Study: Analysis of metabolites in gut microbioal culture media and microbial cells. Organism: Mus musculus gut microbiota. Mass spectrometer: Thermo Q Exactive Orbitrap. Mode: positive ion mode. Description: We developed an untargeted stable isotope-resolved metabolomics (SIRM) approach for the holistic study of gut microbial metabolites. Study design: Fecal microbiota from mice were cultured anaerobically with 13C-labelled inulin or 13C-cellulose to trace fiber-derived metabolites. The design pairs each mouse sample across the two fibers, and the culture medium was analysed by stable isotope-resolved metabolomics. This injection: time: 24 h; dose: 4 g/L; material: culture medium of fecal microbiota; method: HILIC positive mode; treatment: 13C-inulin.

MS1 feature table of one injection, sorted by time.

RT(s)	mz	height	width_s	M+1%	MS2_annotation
388	148.0425	1.0e7	17	6	C5H10NO2S+
389	72.0815	5.4e7	16	-
389	74.0882	1.6e7	10	-
391	120.0931	3.5e7	10	-
392	141.0657	6.7e7	27	-
392	122.0998	4.7e7	10	-
392	123.0554	1.8e7	27	-
392	119.0898	1.6e7	11	-
392	121.0965	1.5e7	10	-
392	123.1031	9.6e6	10	-
392	136.1064	7.9e6	9	-
394	243.1084	9.3e6	11	9
397	392.1477	1.1e7	11	17
398	130.0863	3.7e7	13	-	C6H12NO2+
398	132.1019	3.2e7	13	-
398	123.1031	1.3e7	6	-
398	167.1202	1.1e7	17	-
398	275.1055	7.5e6	11	21
399	305.1159	4.2e7	7	11	C12H21N2O5S+
404	72.0815	9.2e7	17	9
405	141.0656	1.5e9	9	7
405	123.0553	4.4e8	9	5
405	147.0858	2.8e7	7	-
405	142.0629	1.3e7	7	5
405	146.0825	8.0e6	10	-
407	120.0930	5.4e7	27	-
407	121.0964	2.1e7	14	-
407	182.0810	7.9e6	9	11	C9H12NO3+
408	72.0815	1.3e8	4	6
408	198.0251	2.9e7	9	6	C5H12NO3S2+
408	148.0965	1.1e7	7	-	C6H14NO3+
409	230.1131	1.8e8	9	10	C9H16N3O4+
409	76.0948	4.4e7	16	-
409	291.1003	3.1e7	7	12	C11H19N2O5S+
409	261.0899	1.3e7	9	17	C10H17N2O4S+
409	259.0742	1.0e7	9	15
409	231.0971	8.9e6	9	9
409	401.2021	7.8e6	13	21	C17H29N4O7+
409	218.1019	6.9e6	7	-
411	118.0864	8.9e8	7	-
411	267.1655	6.1e7	9	-
411	176.0915	3.0e7	7	8	C7H14NO4+
411	266.1621	1.5e7	9	-
411	235.1276	1.1e7	9	27
411	184.0715	1.1e7	7	8
411	147.0762	1.0e7	7	18
411	177.0868	8.9e6	9	12
411	234.1242	8.5e6	9	-
412	182.0301	2.9e7	9	6	C5H12NO2S2+
412	165.0037	8.2e6	9	-
414	72.0815	5.8e8	9	-
414	118.0814	7.5e6	14	-
415	72.0814	5.1e8	6	6
415	130.0862	1.4e8	13	7	C6H12NO2+
415	76.0948	8.0e7	6	-
415	136.1062	5.0e7	9	-
417	75.0915	9.2e6	17	-
419	118.0864	1.6e9	9	0
419	72.0815	6.7e8	13	4
419	122.0997	1.6e8	19	-
419	119.0897	1.5e8	16	5
419	76.0948	8.0e7	10	-
419	123.1030	5.8e7	7	2
419	148.0966	1.6e7	14	-	C6H14NO3+
419	260.1235	1.3e7	11	11	C10H18N3O5+
419	70.0659	9.0e6	6	-
421	72.0815	6.0e8	6	5
421	133.0607	1.7e7	9	7
421	170.0922	8.7e6	10	9	C7H12N3O2+
421	289.9637	7.5e6	13	-
424	132.0654	8.2e6	6	7
427	74.0882	1.0e7	6	-
427	86.0970	7.2e6	16	-
431	116.0708	4.3e8	9	6	C5H10NO2+
431	120.0841	7.9e6	16	-
432	121.0874	4.4e7	16	-
432	70.0659	2.5e7	17	5
432	119.0808	1.3e7	14	-
434	173.0919	9.0e6	27	-
445	158.0923	1.8e8	14	7	C6H12N3O2+
447	159.0956	1.3e7	7	-
447	164.1126	1.1e7	16	-
448	143.0814	1.1e7	14	8
449	182.0917	3.5e7	33	9	C8H12N3O2+
451	134.0811	7.7e6	10	-
454	249.1367	1.0e8	21	9
454	246.1267	1.2e7	23	-
455	248.1334	2.0e7	21	-
455	253.1501	7.6e6	21	-
457	189.1044	1.1e7	19	-
457	173.0814	8.7e6	19	-
458	182.0811	5.1e8	19	18
458	263.0692	1.2e8	24	9	C9H15N2O5S+
458	165.0545	1.2e8	19	17
458	136.0757	8.0e7	19	10	C8H10NO+
458	123.0442	3.6e7	19	8
458	191.1111	2.3e7	19	-
458	119.0493	1.9e7	19	10
458	147.0440	1.6e7	19	19
458	102.1281	9.2e6	23	-
459	190.1077	4.5e7	19	-
459	132.1019	2.9e7	9	-
459	72.0815	1.7e7	33	-
459	235.1196	1.1e7	7	-
459	144.1025	1.1e7	19	-
459	280.0407	8.3e6	24	-
462	160.1331	3.6e7	19	9	C8H18NO2+
462	134.0812	1.6e7	17	7
462	278.1156	1.2e7	14	10
466	146.1175	6.4e7	17	8	C7H16NO2+
466	148.0967	5.9e7	20	6
466	191.1298	1.0e7	17	-
468	253.0928	8.2e6	13	12
469	104.0710	4.0e7	7	-
472	210.0793	1.1e7	23	9
474	260.1237	3.5e7	11	10	C10H18N3O5+
474	274.0916	7.6e6	19	14	C11H16NO7+
475	214.1184	1.1e7	20	-
478	104.0710	1.0e8	9	-
478	107.0810	4.5e7	10	-
478	133.0608	3.7e7	10	5
478	175.1076	3.2e7	14	-
478	115.0504	2.7e7	10	6
478	90.0555	8.2e6	14	-
481	284.0074	9.9e6	13	7
482	369.1999	2.3e7	14	34
482	289.9638	2.1e7	13	5
482	192.0865	2.0e7	11	9	C7H14NO5+
482	216.0977	1.2e7	11	10
482	108.0843	1.1e7	13	-
482	259.0744	7.4e6	11	12	C10H15N2O4S+
484	106.0776	1.0e8	14	-
484	105.0743	2.1e7	19	3
484	166.0532	8.4e6	24	6
484	443.2424	7.1e6	11	-
485	104.0709	1.3e8	13	-
485	177.1143	9.0e7	27	8
485	107.0809	5.8e7	13	-
485	175.1076	4.3e7	19	-
485	60.0727	1.9e7	19	-
485	61.0761	1.1e7	20	-
485	176.1109	1.1e7	27	-
488	391.1273	1.9e7	11	16
494	181.0605	3.1e7	13	10
494	244.1288	2.4e7	10	12
495	263.0692	1.2e9	11	10	C9H15N2O5S+
495	146.0269	7.3e7	13	5	C5H8NO2S+
495	148.0967	1.8e7	33	-
495	318.1290	1.2e7	10	11
495	145.0607	1.1e7	7	-
495	260.0077	7.9e6	16	-
496	173.0556	2.2e7	11	-	C6H9N2O4+
496	203.1020	1.1e7	13	18
496	224.1222	8.4e6	11	-
498	221.1121	2.5e7	11	-
498	220.1087	2.2e7	11	-
498	225.1255	9.8e6	11	-
498	222.1154	8.8e6	11	-
498	182.0446	7.0e6	10	-
499	250.0930	7.6e6	13	12
501	282.0563	9.0e7	13	5
501	212.0949	8.3e7	56	-	C7H18NO4S+
501	181.0994	2.9e7	10	-
501	192.0864	2.1e7	17	8	C7H14NO5+
501	281.0529	1.9e7	14	-
501	279.0462	1.1e7	13	25
501	256.0924	9.0e6	11	11
501	211.1074	8.0e6	11	-
502	90.0555	7.9e6	19	-
505	290.1342	1.2e7	11	12
506	170.0559	3.6e7	10	6	C6H8N3O3+
506	244.0925	2.0e7	10	9	C9H14N3O5+
506	178.0167	9.2e6	26	6
506	132.0655	8.9e6	13	-
508	380.1115	5.8e7	10	13
508	160.0062	5.2e7	19	6	C5H6NO3S+
508	280.0409	3.6e7	10	7
508	148.0337	1.6e7	11	-
508	176.0916	1.5e7	11	8	C7H14NO4+
508	217.0817	1.0e7	11	7	C8H13N2O5+
508	348.0338	8.6e6	10	-
508	279.0375	7.0e6	10	-
509	340.1246	3.8e7	9	13
509	163.0534	9.4e6	44	-	C5H11N2O2S+
511	166.0532	2.2e7	11	5
511	190.1072	2.2e7	10	12	C8H16NO4+
511	174.0760	2.2e7	9	15
511	180.0961	1.2e7	10	-
511	176.0827	9.5e6	9	-
511	242.0423	9.0e6	10	13
511	177.0861	9.0e6	9	-
511	240.0356	7.7e6	11	16
512	301.0509	4.0e7	10	8
512	293.0796	3.8e7	11	11	C10H17N2O6S+
512	198.0872	3.1e7	11	10	C8H12N3O3+
512	179.0927	2.2e7	9	-
512	267.0818	1.7e7	10	-
512	298.0409	1.1e7	10	17
512	195.0425	9.2e6	10	-
512	300.0475	8.8e6	10	-
512	162.0760	7.9e6	11	-
512	128.0707	7.2e6	9	-
512	214.1289	7.1e6	11	-
514	289.0483	3.3e7	10	10	C10H13N2O6S+
514	199.0824	2.8e7	9	9
514	272.0527	7.4e6	11	-
515	263.0693	2.0e8	11	9	C9H15N2O5S+
515	212.1132	2.3e7	11	-
515	268.0304	7.3e6	13	22
516	280.1401	2.7e8	10	-
516	282.1467	2.6e8	10	-
516	281.1434	2.6e8	10	-
516	279.1368	2.2e8	10	-
516	283.1500	1.7e8	10	29
516	277.1301	1.1e8	10	-
516	278.1335	1.1e8	10	-
516	275.1234	2.8e7	10	-
516	262.1296	2.7e7	10	-
516	263.1329	2.5e7	10	-
516	264.1362	2.2e7	10	-
516	261.1263	2.0e7	10	-
516	276.1268	1.5e7	10	-
516	265.1396	1.5e7	10	-
516	259.1196	1.1e7	10	-
516	260.1230	9.4e6	10	-
516	345.1948	7.3e6	17	-
518	257.9919	2.4e8	11	6	C6H12NO4S3+
518	275.0692	4.3e7	11	10
518	347.2015	1.8e7	17	-
518	151.9834	1.3e7	10	-
519	350.2114	3.4e7	17	12
521	348.2049	6.7e7	17	25
521	320.0906	5.3e7	9	10
521	76.0400	1.1e7	10	-
521	238.1232	8.7e6	13	-
521	117.0548	7.7e6	10	-
521	170.0671	7.4e6	17	-
521	163.0599	7.0e6	10	-
522	220.0636	2.5e8	10	9	C8H14NO4S+
522	226.0199	5.9e7	11	7	C6H12NO4S2+
522	147.0222	5.3e7	14	5
522	355.1968	4.6e7	13	17
522	230.0955	3.9e7	13	15
522	129.0659	1.8e7	10	-
522	225.0803	9.0e6	10	-
522	297.1761	7.8e6	9	-
524	249.0536	2.4e8	10	8	C8H13N2O5S+
524	230.1132	5.0e7	10	11	C9H16N3O4+
524	298.1795	3.0e7	9	-
524	228.0356	1.3e7	10	-
524	192.9987	1.0e7	10	-
524	120.9778	1.0e7	10	-
524	356.1445	7.7e6	10	20
524	200.0664	7.0e6	10	-	C7H10N3O4+
525	320.1446	1.2e8	10	12
525	74.0971	2.0e7	47	-
525	316.1901	1.8e7	11	-
525	244.0924	1.4e7	9	-	C9H14N3O5+
525	134.0811	1.2e7	31	-	C5H12NO3+
525	336.0853	1.2e7	10	-
525	297.1188	1.1e7	10	13	C12H17N4O5+
525	207.0966	7.5e6	9	-
525	204.0865	7.2e6	10	20
525	209.1032	7.2e6	9	-
526	178.0708	4.6e7	11	7	C6H12NO5+
526	309.1187	3.5e7	9	16
526	316.0618	2.9e7	10	-
526	148.0603	1.5e7	10	7
526	205.1182	1.2e7	10	-
526	133.0608	8.8e6	9	-
528	232.1927	6.4e7	14	18
528	230.1860	3.3e7	13	27
528	234.1994	3.2e7	13	11
528	305.1465	1.8e7	13	-
528	213.1231	1.4e7	10	-
528	320.1277	9.8e6	11	23
528	184.0910	9.0e6	11	-
529	259.1284	3.9e8	9	13
529	168.0766	2.4e8	9	9
529	366.0958	2.9e7	9	13
529	187.0712	2.6e7	9	7
529	267.0817	1.6e7	10	-
529	132.0655	1.1e7	11	-	C5H10NO3+
529	283.0410	1.1e7	9	-
529	197.0918	1.1e7	10	-	C9H13N2O3+
529	221.0588	9.2e6	9	-
529	285.0478	8.7e6	9	-
531	279.0641	1.9e8	9	9
531	173.1647	2.8e7	14	10	C9H21N2O+
531	162.0760	1.5e7	9	-	C6H12NO4+
531	106.0502	1.2e7	6	-
531	208.0814	1.2e7	7	-
531	245.1427	1.2e7	10	-
531	276.1565	1.1e7	10	-
531	232.0272	9.3e6	6	-
531	124.0790	9.0e6	9	-
531	247.1285	8.3e6	43	-	C10H19N2O5+
531	149.0557	7.8e6	6	18
532	254.0767	5.1e7	6	11
532	320.1654	4.9e7	20	-
532	120.0657	4.9e7	9	4
532	105.0702	1.6e7	11	9
532	240.0975	1.4e7	7	8
532	204.0324	1.4e7	7	-
532	122.0965	1.4e7	14	11	C8H12N+
532	305.1708	1.2e7	11	28
532	305.0796	1.2e7	14	11
532	319.1622	1.1e7	10	-
532	243.9764	1.0e7	7	-
532	102.0553	9.2e6	13	-
532	132.0768	7.8e6	13	-
532	226.0818	6.9e6	9	-
534	208.0547	1.1e8	7	-
534	206.0480	9.1e7	7	18
534	209.0580	7.7e7	6	-
534	210.0613	7.3e7	6	3
534	211.1292	6.8e7	7	-
534	285.1567	1.9e7	10	-
534	72.0815	1.8e7	10	5
534	210.1259	1.2e7	7	-
534	89.1078	9.5e6	9	-
534	373.2104	9.2e6	7	-
534	232.1111	8.2e6	11	-
534	248.1601	7.4e6	10	-
535	226.0199	5.1e8	9	6	C6H12NO4S2+
535	192.0323	2.6e8	10	7	C6H10NO4S+
535	286.1601	8.1e7	10	-
535	208.9935	1.3e7	7	-
535	180.0146	8.5e6	9	-
535	118.9622	7.4e6	7	-
536	90.0554	5.4e7	6	6
536	136.9725	8.0e6	10	-
538	92.0621	6.2e7	4	-
538	156.0767	2.1e7	11	7	C6H10N3O2+
539	93.0654	4.3e7	6	-
542	90.0554	3.1e8	7	0
542	92.0621	1.8e8	6	-
542	139.0978	6.5e7	4	-
542	129.0658	5.8e7	7	-	C5H9N2O2+
542	91.0588	4.8e7	10	3
542	193.0808	7.0e6	9	-
544	138.0944	9.9e6	11	-
544	137.0911	7.2e6	10	-
545	90.0555	2.3e8	7	0
546	129.0659	6.4e7	9	5	C5H9N2O2+
546	93.0654	5.4e7	10	1
546	134.0819	3.4e7	13	6
546	276.1564	2.4e7	16	-
551	212.0043	1.3e7	11	5
553	273.0026	3.1e7	13	5	C6H13N2O4S3+
553	190.0708	1.2e7	10	9	C7H12NO5+
555	548.2009	2.6e7	20	23
555	260.9994	2.6e7	11	8
555	120.0657	2.2e7	11	15
555	122.0723	1.4e7	10	-
555	123.0757	1.4e7	9	-
555	148.0966	1.0e7	10	9	C6H14NO3+
555	147.0763	1.0e7	7	6
561	130.0499	2.2e7	16	7
562	148.0603	4.4e7	11	8
562	175.0712	1.2e7	10	8
562	242.0147	7.6e6	11	6
563	146.0923	2.4e7	10	5
563	151.1091	2.0e7	13	-
566	101.0601	2.4e7	9	-	C5H9O2+
569	104.0709	2.5e7	9	-	C4H10NO2+
571	420.1425	1.2e8	10	18	C16H26N3O8S+
571	537.2214	4.0e7	10	23
573	101.0600	6.5e7	7	-	C5H9O2+
575	86.0606	7.2e6	13	7
576	104.0709	3.6e7	13	5	C4H10NO2+
576	108.0843	3.0e7	16	-
576	90.0554	1.6e7	14	-
576	92.0621	1.2e7	11	-
576	276.1564	1.1e7	19	-
576	87.0446	8.9e6	16	6
576	107.0809	8.3e6	11	-
582	100.0760	6.9e7	11	6
582	123.1031	2.2e7	19	-
582	146.0268	2.0e7	6	-
583	118.0864	6.8e8	17	0
583	101.0600	1.1e8	11	5	C5H9O2+
583	119.0896	4.0e7	17	8
583	398.2139	2.8e7	13	-
583	281.1352	2.7e7	13	-
583	399.2172	2.5e7	13	41
583	282.1385	2.2e7	13	-
583	396.2072	2.1e7	11	-
583	279.1285	1.9e7	13	-
583	397.2105	1.7e7	13	-
583	280.1318	1.6e7	13	-
583	278.1251	1.3e7	13	-
583	395.2038	1.3e7	13	-
583	283.1419	8.0e6	13	19
585	192.0322	7.5e7	10	8	C6H10NO4S+
586	206.0115	1.0e7	9	7	C6H8NO5S+
591	148.1330	3.1e7	17	-	C7H18NO2+
596	148.1331	4.2e7	14	0	C7H18NO2+
596	302.1550	1.2e7	14	-
596	74.0971	1.1e7	24	-
